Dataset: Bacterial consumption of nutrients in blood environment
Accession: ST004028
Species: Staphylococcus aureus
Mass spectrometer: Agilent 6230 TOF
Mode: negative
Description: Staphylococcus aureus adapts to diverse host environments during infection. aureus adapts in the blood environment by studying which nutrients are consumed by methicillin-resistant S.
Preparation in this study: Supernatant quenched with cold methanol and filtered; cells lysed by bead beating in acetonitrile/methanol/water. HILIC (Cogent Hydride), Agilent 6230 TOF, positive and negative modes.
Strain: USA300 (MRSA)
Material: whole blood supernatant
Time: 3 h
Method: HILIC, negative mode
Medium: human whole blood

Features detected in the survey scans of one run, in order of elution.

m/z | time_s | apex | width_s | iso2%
327.181 | 299 | 6.2e3 | 8 | -
762.473 | 300 | 3.0e4 | 31 | 20
389.121 | 300 | 3.0e4 | 11 | -
798.250 | 300 | 2.9e4 | 10 | 27
135.894 | 300 | 2.1e4 | 19 | -
189.990 | 300 | 2.0e4 | 12 | -
221.991 | 300 | 1.4e4 | 8 | -
488.233 | 300 | 1.4e4 | 4 | -
343.102 | 300 | 1.3e4 | 9 | -
728.209 | 300 | 1.3e4 | 11 | -
820.233 | 300 | 1.3e4 | 10 | -
258.918 | 300 | 1.2e4 | 37 | -
356.137 | 300 | 1.1e4 | 4 | -
296.898 | 300 | 9.0e3 | 12 | -
283.082 | 300 | 8.4e3 | 6 | -
90.130 | 300 | 8.2e3 | 7 | -
309.987 | 300 | 8.2e3 | 8 | -
1116.457 | 300 | 8.2e3 | 9 | -
401.125 | 300 | 7.4e3 | 9 | -
759.147 | 300 | 7.3e3 | 8 | -
428.139 | 300 | 7.0e3 | 7 | -
137.891 | 301 | 7.5e3 | 16 | -
997.234 | 301 | 6.9e3 | 8 | -
856.209 | 301 | 6.7e3 | 8 | -
268.006 | 302 | 2.7e4 | 11 | -
216.919 | 302 | 1.5e4 | 16 | -
225.015 | 302 | 1.2e4 | 13 | -
174.017 | 302 | 8.6e3 | 12 | -
407.154 | 302 | 8.5e3 | 5 | -
200.019 | 303 | 3.5e4 | 12 | -
309.031 | 303 | 1.6e4 | 10 | -
165.019 | 303 | 1.6e4 | 21 | -
251.999 | 303 | 1.4e4 | 9 | -
333.064 | 303 | 1.3e4 | 14 | -
271.067 | 303 | 1.2e4 | 23 | -
263.071 | 303 | 1.2e4 | 12 | -
464.058 | 303 | 1.0e4 | 6 | -
244.029 | 303 | 8.4e3 | 5 | -
369.059 | 303 | 8.3e3 | 13 | -
232.056 | 303 | 7.9e3 | 20 | -
278.901 | 303 | 7.5e3 | 7 | -
832.526 | 303 | 6.1e3 | 8 | -
266.078 | 304 | 3.6e4 | 11 | -
307.993 | 304 | 2.3e4 | 10 | -
288.058 | 304 | 1.9e4 | 10 | -
248.048 | 304 | 1.8e4 | 35 | -
442.073 | 304 | 1.4e4 | 6 | -
373.100 | 304 | 1.3e4 | 10 | -
270.059 | 304 | 1.3e4 | 13 | -
239.056 | 304 | 1.1e4 | 16 | -
314.098 | 304 | 9.3e3 | 6 | -
294.092 | 304 | 7.9e3 | 4 | -
111.011 | 304 | 6.6e3 | 14 | -
174.075 | 305 | 1.5e4 | 12 | -
124.982 | 305 | 1.2e4 | 13 | -
1021.604 | 305 | 1.1e4 | 20 | -
500.048 | 305 | 1.1e4 | 5 | -
349.110 | 305 | 9.0e3 | 5 | -
421.029 | 305 | 8.8e3 | 6 | -
655.071 | 305 | 8.1e3 | 5 | -
71.014 | 305 | 6.7e3 | 8 | -
633.085 | 305 | 6.3e3 | 4 | -
323.048 | 306 | 2.9e4 | 10 | -
176.052 | 306 | 2.4e4 | 17 | -
164.070 | 306 | 2.2e4 | 15 | -
230.007 | 306 | 2.0e4 | 13 | -
456.086 | 306 | 2.0e4 | 7 | -
478.068 | 306 | 1.9e4 | 7 | -
243.054 | 306 | 1.6e4 | 8 | -
306.009 | 306 | 1.5e4 | 14 | -
378.152 | 306 | 1.4e4 | 12 | -
264.001 | 306 | 1.4e4 | 10 | -
411.159 | 306 | 1.4e4 | 8 | -
313.152 | 306 | 9.7e3 | 11 | -
669.084 | 306 | 9.3e3 | 5 | -
316.144 | 306 | 9.0e3 | 11 | -
379.158 | 306 | 8.3e3 | 12 | -
834.246 | 306 | 7.3e3 | 9 | -
381.011 | 306 | 7.0e3 | 8 | -
691.067 | 306 | 6.4e3 | 4 | -
418.091 | 306 | 6.3e3 | 11 | -
492.083 | 307 | 2.7e4 | 8 | -
299.922 | 307 | 8.0e3 | 14 | -
470.102 | 308 | 1.9e4 | 6 | -
514.063 | 308 | 1.7e4 | 8 | -
215.029 | 308 | 1.4e4 | 9 | -
226.067 | 308 | 1.3e4 | 8 | -
683.099 | 308 | 1.0e4 | 5 | -
705.080 | 308 | 8.1e3 | 4 | -
180.064 | 309 | 1.9e4 | 12 | -
371.086 | 309 | 1.5e4 | 11 | -
1049.719 | 309 | 1.3e4 | 12 | -
383.125 | 309 | 1.2e4 | 9 | -
395.026 | 309 | 1.2e4 | 11 | -
197.960 | 309 | 8.9e3 | 6 | -
302.127 | 309 | 8.8e3 | 12 | -
225.985 | 309 | 6.9e3 | 7 | -
502.215 | 309 | 6.8e3 | 15 | -
429.188 | 309 | 6.8e3 | 15 | -
204.005 | 310 | 2.6e4 | 11 | -
